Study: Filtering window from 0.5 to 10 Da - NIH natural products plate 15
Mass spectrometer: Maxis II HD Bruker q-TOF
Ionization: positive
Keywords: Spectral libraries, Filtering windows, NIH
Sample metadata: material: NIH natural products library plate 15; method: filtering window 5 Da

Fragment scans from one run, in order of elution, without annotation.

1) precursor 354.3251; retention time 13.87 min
> 50 %: 313.2925,331.3030
15–50 %: 75.0259,77.0055,99.0625,113.0780,117.0735,131.0881,295.2826,332.3056
≤ 15 %: 61.0115,79.0229,83.0865,95.0154,97.1052,101.0413,107.0523,111.0611,114.0809,127.0970,129.0740,135.0887,145.1061,147.0824,296.2846,314.2973,333.3061,349.3126

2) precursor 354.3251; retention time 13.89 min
> 50 %: 313.2917,331.3024
15–50 %: 77.0060,99.0618,113.0785,117.0730,131.0892,295.2824
≤ 15 %: 75.0281,79.0219,83.0870,89.0419,95.0164,97.1019,101.0412,103.0594,107.0535,111.0635,111.1170,121.0684,129.0731,135.0842,145.1028,147.0867,296.2836,314.2932,332.3059,333.3075

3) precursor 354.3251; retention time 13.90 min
> 50 %: 313.2924,331.3033
15–50 %: 77.0058,99.0635,113.0798,117.0729,131.0896,295.2828,332.3087
≤ 15 %: 61.0120,75.0257,79.0210,85.0463,93.0387,95.0161,97.0459,97.1019,101.0405,107.0549,127.0947,129.0735,145.1038,147.0838,149.1004,296.2845,314.2965,315.2882,349.3116

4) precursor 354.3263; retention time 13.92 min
> 50 %: 313.2910,331.3027
15–50 %: 99.0630,113.0794,117.0731,131.0882,295.2812,314.2965,332.3080
≤ 15 %: 61.0129,75.0247,77.0049,89.0415,93.0354,95.0143,101.0408,111.0622,114.0789,118.0727,121.0690,127.0953,129.0746,143.0914,145.1042,147.0842,149.0951,296.2832,333.3062

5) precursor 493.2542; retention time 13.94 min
> 50 %: 301.0696
15–50 %: 364.1839

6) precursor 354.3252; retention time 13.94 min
> 50 %: 313.2935,331.3026
15–50 %: 99.0625,113.0779,117.0743,131.0887,295.2838,314.2924,332.3044
≤ 15 %: 61.0103,75.0273,77.0059,79.0212,85.0460,95.0166,97.0992,101.0421,107.0522,111.0619,121.0688,127.0926,129.0733,132.0895,147.0828,149.1033,296.2816,315.2954,333.2989

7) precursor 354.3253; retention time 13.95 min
> 50 %: 313.2927,331.3030
15–50 %: 99.0624,113.0787,117.0726,131.0883,295.2809,332.3052
≤ 15 %: 61.0120,75.0251,77.0051,79.0213,85.0470,89.0406,95.0171,97.1028,101.0415,111.0617,118.0865,127.0931,129.0748,145.1037,147.0839,296.2854,314.2950,315.2902,333.3008,349.3160

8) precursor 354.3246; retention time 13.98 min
> 50 %: 313.2924,331.3035
15–50 %: 99.0621,113.0785,117.0731,131.0897,295.2825,314.2971,332.3051
≤ 15 %: 61.0110,75.0270,77.0047,79.0211,86.0607,95.0186,101.0423,101.0586,111.0621,114.0808,127.0940,129.0752,135.0833,145.1063,147.0833,245.2253,296.2853,333.3045,349.3152

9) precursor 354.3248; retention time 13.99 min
> 50 %: 313.2917,331.3024
15–50 %: 99.0638,113.0777,117.0717,131.0878,295.2814,332.3049,354.3195
≤ 15 %: 61.0107,75.0262,77.0050,79.0201,95.0158,97.1005,101.0423,103.0587,107.0515,118.0800,127.0943,129.0754,135.0862,145.1068,147.0816,149.0963,296.2844,314.2921,333.3022

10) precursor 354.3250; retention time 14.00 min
> 50 %: 313.2927,331.3030
15–50 %: 75.0271,77.0063,99.0628,113.0776,117.0728,131.0886,295.2806,314.2948,332.3043
≤ 15 %: 61.0105,79.0205,89.0421,95.0161,100.0670,103.0591,111.0611,121.0686,127.0954,129.0743,132.0960,135.0833,141.1073,145.1033,147.0836,296.2823,315.2912

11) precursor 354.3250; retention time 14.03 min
> 50 %: 313.2921,331.3021
15–50 %: 77.0051,99.0623,113.0794,117.0724,131.0890,295.2812,314.2965,332.3046
≤ 15 %: 61.0095,75.0248,79.0206,85.1013,89.0426,93.0365,95.0160,101.0427,103.0751,107.0495,111.0629,127.0936,129.0727,135.0845,145.1052,147.0866,296.2848,333.3054

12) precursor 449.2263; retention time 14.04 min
> 50 %: 287.0517

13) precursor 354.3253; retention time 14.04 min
> 50 %: 313.2917,331.3016
15–50 %: 99.0629,113.0775,117.0722,131.0879,295.2805,314.2975,332.3032
≤ 15 %: 61.0112,75.0262,77.0050,79.0208,89.0446,97.1012,100.0655,101.0424,103.0752,114.0807,127.0933,129.0737,141.1090,145.1037,147.0838,149.0984,265.1480,296.2855,333.3074

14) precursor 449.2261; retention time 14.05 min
> 50 %: 449.2174
≤ 15 %: 449.3571

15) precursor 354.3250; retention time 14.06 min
> 50 %: 313.2918,331.3021
15–50 %: 77.0054,99.0625,113.0776,117.0722,131.0889,295.2822,314.2944,332.3044
≤ 15 %: 75.0261,79.0226,89.0429,95.0165,101.0454,107.0521,111.0615,111.1156,114.0770,121.0687,127.0924,129.0733,135.0837,145.1068,147.0819,149.1019,296.2883,333.3048

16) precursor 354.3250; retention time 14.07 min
> 50 %: 313.2928,331.3016
15–50 %: 77.0052,99.0619,113.0787,117.0733,131.0887,295.2805,332.3036
≤ 15 %: 61.0111,75.0264,79.0219,89.0416,93.0366,95.0162,97.1020,101.0416,107.0541,111.0640,127.0918,129.0745,135.0845,145.1060,147.0830,149.0984,296.2821,314.2954,333.3052

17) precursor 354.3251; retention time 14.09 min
> 50 %: 313.2918,331.3009
15–50 %: 99.0630,113.0778,117.0719,131.0891,295.2801,314.2937,332.3057
≤ 15 %: 61.0118,75.0264,77.0048,89.0434,93.0378,95.0168,97.0476,101.0415,111.0611,127.0925,129.0730,141.1102,143.0914,145.1061,147.0835,296.2810,311.2729,333.3014,349.3096

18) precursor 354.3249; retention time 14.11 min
> 50 %: 313.2921,331.3018
15–50 %: 77.0064,99.0626,113.0783,117.0721,131.0897,295.2798,332.3047
≤ 15 %: 61.0105,75.0254,79.0198,95.0186,101.0416,103.0592,111.0614,111.1173,115.0567,129.0732,141.1124,145.1042,147.0836,149.1014,296.2838,311.2770,314.2930,333.3068,349.3093

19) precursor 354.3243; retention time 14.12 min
> 50 %: 313.2925,331.3028
15–50 %: 99.0624,101.0411,113.0793,117.0726,131.0894,295.2818,314.2957,332.3066
≤ 15 %: 61.0109,75.0263,77.0054,79.0198,85.0463,89.0419,93.0378,97.0462,111.0615,111.1189,125.1309,127.0933,147.0832,149.0995,285.2604,296.2899,315.2963,333.3045

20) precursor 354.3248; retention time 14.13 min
> 50 %: 313.2925,331.3026
15–50 %: 99.0630,113.0779,117.0729,131.0876,295.2811,314.2945,332.3045
≤ 15 %: 61.0107,75.0263,77.0046,79.0209,89.0411,97.1009,101.0424,103.0569,127.0955,129.0737,132.0905,135.0836,145.1061,147.0816,155.1257,296.2883,315.2943,333.3073,349.3146

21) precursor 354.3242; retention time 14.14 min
> 50 %: 313.2912,331.3016
15–50 %: 99.0620,113.0772,117.0732,131.0884,295.2819,314.2930,332.3047
≤ 15 %: 61.0104,75.0272,77.0058,79.0203,89.0425,93.0396,95.0146,97.0458,101.0416,103.0570,111.0619,125.1343,127.0924,129.0734,135.0834,147.0829,149.0991,296.2862,333.3038

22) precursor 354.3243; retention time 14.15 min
> 50 %: 313.2911,331.3025
15–50 %: 99.0622,113.0782,117.0732,131.0889,295.2814,332.3046
≤ 15 %: 61.0121,75.0265,77.0051,79.0199,89.0413,93.0376,97.1001,101.0434,103.0603,107.0520,111.0620,121.0699,127.0924,143.0872,145.1044,147.0818,149.0974,296.2853,314.2927,349.3211

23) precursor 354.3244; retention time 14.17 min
> 50 %: 313.2906,331.3024
15–50 %: 99.0618,113.0766,117.0736,131.0893,295.2792,314.2917,332.3059
≤ 15 %: 61.0123,75.0263,77.0058,79.0198,85.1009,89.0423,93.0377,95.0178,97.0450,97.1007,101.0407,111.0613,127.0934,129.0723,135.0843,145.1056,147.0817,296.2766,333.3036

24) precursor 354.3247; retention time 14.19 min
> 50 %: 313.2906,331.3018
15–50 %: 99.0622,113.0772,117.0743,131.0881,295.2806,314.2907,332.3054
≤ 15 %: 61.0120,75.0269,77.0054,79.0212,83.0866,85.0453,89.0412,95.0166,101.0422,103.0577,111.0622,111.1184,121.0687,135.0841,143.0908,145.1049,147.0834,149.0980,296.2864

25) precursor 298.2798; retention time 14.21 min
> 50 %: 257.2475
15–50 %: 239.2377,258.2506
≤ 15 %: 83.0863,85.1007,89.0600,95.0863,97.1003,103.0751,109.1008,123.1173,139.1105,275.2570,276.2659

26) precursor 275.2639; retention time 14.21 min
> 50 %: 257.2453,273.1656
15–50 %: 258.2486,273.1114
≤ 15 %: 67.0591,77.0058,81.9820,91.0540,93.0681,114.0494,121.1036,128.0183,153.1245,153.9324,163.1525,195.9562,196.9370,215.1983,217.0862,221.1148,234.9815,235.9059,239.1073,257.0735,257.1786,259.1653,272.9708,273.2613

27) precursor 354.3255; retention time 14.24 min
> 50 %: 313.2928,331.3025
15–50 %: 99.0633,113.0777,117.0727,131.0883,295.2813,314.2965,332.3035
≤ 15 %: 61.0108,75.0268,77.0066,79.0207,85.0473,89.0420,95.0148,101.0427,111.0610,127.0919,129.0743,139.1459,143.0867,145.1069,147.0821,149.0986,296.2839,315.2954,333.3008

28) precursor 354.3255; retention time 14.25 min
> 50 %: 313.2916,331.3027
15–50 %: 99.0618,113.0781,117.0726,131.0880,295.2825,314.2924,332.3043
≤ 15 %: 61.0106,75.0259,77.0062,79.0221,95.0151,97.1011,101.0409,103.0570,111.0617,127.0935,129.0727,135.0835,145.1038,147.0825,245.2286,296.2874,315.2897,333.3004,349.3139

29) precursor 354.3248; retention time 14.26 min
> 50 %: 313.2913,331.3018
15–50 %: 77.0060,99.0619,117.0730,131.0884,295.2811,332.3031,354.3198
≤ 15 %: 75.0258,79.0215,85.1019,89.0439,93.0365,95.0170,101.0422,103.0559,111.0622,113.0787,127.0920,135.0841,141.1078,145.1042,147.0846,149.0986,296.2816,314.2938,333.3033

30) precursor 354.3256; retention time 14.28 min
> 50 %: 313.2906,331.3028
15–50 %: 99.0624,113.0791,117.0726,131.0889,295.2787,314.2946,332.3040
≤ 15 %: 61.0107,75.0263,77.0056,79.0226,83.0863,89.0435,95.0160,97.0472,101.0416,107.0516,111.1187,127.0948,135.0842,141.1081,145.1031,147.0816,296.2850,333.3077,349.3116

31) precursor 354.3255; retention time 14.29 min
> 50 %: 313.2901,331.3022
15–50 %: 77.0058,99.0622,113.0782,117.0734,131.0891,295.2800,314.2926,332.3047
≤ 15 %: 61.0101,75.0279,79.0211,85.0476,89.0427,95.0154,101.0421,103.0558,107.0527,111.1170,121.0689,127.0944,129.0739,145.1056,147.0871,149.0979,296.2839,333.3092

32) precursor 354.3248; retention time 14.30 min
> 50 %: 313.2925,331.3023
15–50 %: 77.0059,99.0621,113.0784,117.0730,131.0888,295.2829,314.2945,332.3059
≤ 15 %: 61.0110,75.0261,79.0211,89.0419,95.0141,97.0460,101.0416,103.0570,107.0508,127.0958,129.0720,135.0830,145.1053,147.0830,149.0990,296.2845,333.3001,349.3135

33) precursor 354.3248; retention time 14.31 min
> 50 %: 313.2920,331.3020
15–50 %: 99.0626,113.0773,117.0732,131.0883,295.2829,332.3059
≤ 15 %: 61.0101,75.0271,77.0057,83.0840,89.0411,95.0162,97.0474,97.1012,101.0422,103.0507,111.0618,127.0955,129.0740,135.0852,145.1030,147.0826,296.2826,314.2937,333.2998,349.3116

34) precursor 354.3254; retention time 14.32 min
> 50 %: 313.2922,331.3022
15–50 %: 99.0621,113.0780,117.0721,131.0892,295.2812,314.2946,332.3046
≤ 15 %: 61.0107,75.0267,77.0069,79.0214,89.0409,93.0354,97.0472,97.1024,101.0412,103.0551,111.0617,127.0944,129.0721,147.0852,149.0982,245.2281,296.2836,333.3020,349.3140

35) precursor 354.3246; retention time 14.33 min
> 50 %: 313.2927,331.3018
15–50 %: 77.0053,99.0630,113.0782,117.0724,131.0889,295.2809,314.2928,332.3051
≤ 15 %: 61.0127,75.0263,93.0374,97.0459,100.0635,101.0417,103.0558,111.0628,114.0801,121.0675,127.0948,129.0743,145.1044,147.0827,149.1012,296.2796,333.3044,349.3082

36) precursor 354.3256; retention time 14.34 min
> 50 %: 313.2932,331.3030
15–50 %: 99.0615,113.0778,117.0728,131.0892,295.2813,314.2942,332.3049
≤ 15 %: 61.0120,75.0267,77.0057,79.0225,85.1008,89.0442,93.0360,101.0409,103.0574,111.0621,121.0691,127.0939,129.0729,135.0843,145.1033,147.0836,296.2842,333.3036,349.3126

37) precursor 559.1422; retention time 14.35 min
> 50 %: 224.0654,225.0622,301.0606,357.0645,358.0685,359.0622,373.1029
15–50 %: 226.0455,297.1176,355.0631,356.0734,372.1064,374.0940

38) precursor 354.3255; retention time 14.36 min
> 50 %: 313.2925,331.3029
15–50 %: 77.0059,99.0623,101.0423,113.0784,117.0722,131.0883,295.2809,314.2935,332.3032
≤ 15 %: 75.0265,79.0226,89.0407,93.0372,95.0162,97.1034,103.0570,107.0519,111.0630,121.0696,127.0949,129.0732,147.0832,149.1012,245.2283,296.2848,333.3002

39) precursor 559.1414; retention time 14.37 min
> 50 %: 224.0589,358.0670
15–50 %: 223.0633,225.0718,226.0392,284.0390,286.0055,302.0653,355.0662,356.0642,357.0658,374.1005,375.0891

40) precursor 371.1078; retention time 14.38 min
> 50 %: 285.0103,355.0692
15–50 %: 266.9937,286.0113,287.0064,356.0714,357.0701
≤ 15 %: 73.0489,77.0041,83.0819,91.0560,107.9669,121.0949,134.0435,152.9476,167.0543,175.1469,179.1818,185.1107,207.0335,267.9993,299.0583,324.3245,333.1743,369.2294,369.2676,369.3034,369.4231

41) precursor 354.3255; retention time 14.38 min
> 50 %: 313.2919,331.3016
15–50 %: 99.0625,113.0772,117.0733,131.0894,295.2809,314.2945,332.3057
≤ 15 %: 61.0111,75.0271,77.0054,79.0209,89.0425,93.0371,95.0162,97.0455,101.0410,111.0615,111.1174,114.0800,127.0922,129.0733,141.1060,145.1041,147.0810,296.2837,349.3142

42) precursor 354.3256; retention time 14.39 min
> 50 %: 313.2923,331.3023
15–50 %: 77.0061,99.0625,113.0775,117.0724,131.0884,295.2836,314.2948,332.3062
≤ 15 %: 61.0106,75.0262,79.0208,89.0412,95.0150,97.0988,101.0397,111.0614,121.0680,127.0928,129.0728,135.0860,145.1047,147.0827,245.2263,296.2824,333.3051,349.3105

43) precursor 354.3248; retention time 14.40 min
> 50 %: 313.2920,331.3020
15–50 %: 77.0057,99.0612,113.0782,117.0730,131.0889,295.2813,314.2931,332.3051
≤ 15 %: 61.0119,75.0268,79.0212,83.0844,95.0160,97.0460,97.1014,101.0413,111.0598,127.0931,129.0721,141.1093,145.1045,147.0859,149.0979,296.2841,315.2947,333.3051

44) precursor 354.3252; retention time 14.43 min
> 50 %: 313.2924,331.3014
15–50 %: 99.0623,113.0777,117.0737,131.0880,295.2811,314.2975,332.3050
≤ 15 %: 61.0095,75.0262,77.0067,79.0208,85.0461,89.0419,93.0363,95.0165,101.0412,103.0564,111.0626,127.0931,129.0737,135.0830,145.1020,147.0838,296.2849,333.3047,349.3145

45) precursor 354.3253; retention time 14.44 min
> 50 %: 313.2920,331.3030
15–50 %: 99.0629,113.0787,117.0725,131.0888,295.2798,314.2946,332.3054
≤ 15 %: 61.0104,75.0268,77.0056,79.0209,93.0366,97.0475,97.1017,101.0409,103.0600,111.0628,125.1327,127.0948,129.0750,135.0822,147.0840,296.2861,315.2981,333.3048,349.3144

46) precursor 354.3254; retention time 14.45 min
> 50 %: 313.2913,331.3022
15–50 %: 99.0625,113.0776,117.0725,131.0886,295.2822,314.2931,332.3056
≤ 15 %: 61.0104,75.0257,77.0048,79.0214,89.0429,93.0360,95.0158,101.0407,103.0565,107.0525,111.0635,121.0678,127.0943,129.0712,135.0841,145.1051,147.0844,315.2949,333.3025

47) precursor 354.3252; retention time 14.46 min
> 50 %: 313.2911,331.3023
15–50 %: 77.0052,99.0625,113.0778,117.0735,131.0892,295.2801,314.2951,332.3061
≤ 15 %: 75.0268,79.0214,89.0428,93.0391,95.0177,97.1016,101.0410,103.0562,111.0616,111.1187,127.0934,129.0730,135.0854,147.0827,296.2867,315.2933,333.3034,349.3099

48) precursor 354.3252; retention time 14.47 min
> 50 %: 313.2917,331.3031
15–50 %: 99.0624,113.0785,117.0723,131.0888,295.2808,314.2952,332.3046
≤ 15 %: 61.0102,75.0255,77.0064,79.0205,93.0375,95.0161,97.1008,101.0422,103.0610,107.0532,127.0922,129.0725,145.1034,147.0820,149.0969,163.1150,296.2813,333.3046,349.3120

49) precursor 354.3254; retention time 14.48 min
> 50 %: 313.2916,331.3029
15–50 %: 99.0622,113.0776,117.0731,131.0887,295.2808,314.2968,332.3064
≤ 15 %: 61.0105,75.0264,77.0057,89.0420,93.0367,95.0152,97.1020,101.0421,103.0575,114.0808,115.0565,127.0946,129.0738,135.0831,145.1046,147.0876,296.2820,333.3035,349.3132

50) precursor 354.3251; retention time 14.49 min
> 50 %: 313.2918,331.3017
15–50 %: 99.0628,113.0777,117.0726,131.0878,295.2817,332.3073
≤ 15 %: 61.0102,75.0262,77.0053,79.0200,85.0472,93.0365,101.0422,103.0575,107.0526,111.1166,121.0677,127.0928,129.0715,141.1066,147.0845,149.0991,296.2875,314.2945,333.3061,349.3139

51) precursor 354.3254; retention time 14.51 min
> 50 %: 313.2921,331.3022
15–50 %: 99.0629,113.0783,117.0737,131.0885,295.2802,314.2950,332.3037
≤ 15 %: 61.0110,75.0268,77.0056,79.0204,85.0474,89.0394,93.0359,95.0148,101.0416,103.0559,111.0647,121.0676,127.0943,129.0727,135.0826,141.1086,147.0829,296.2861,349.3143
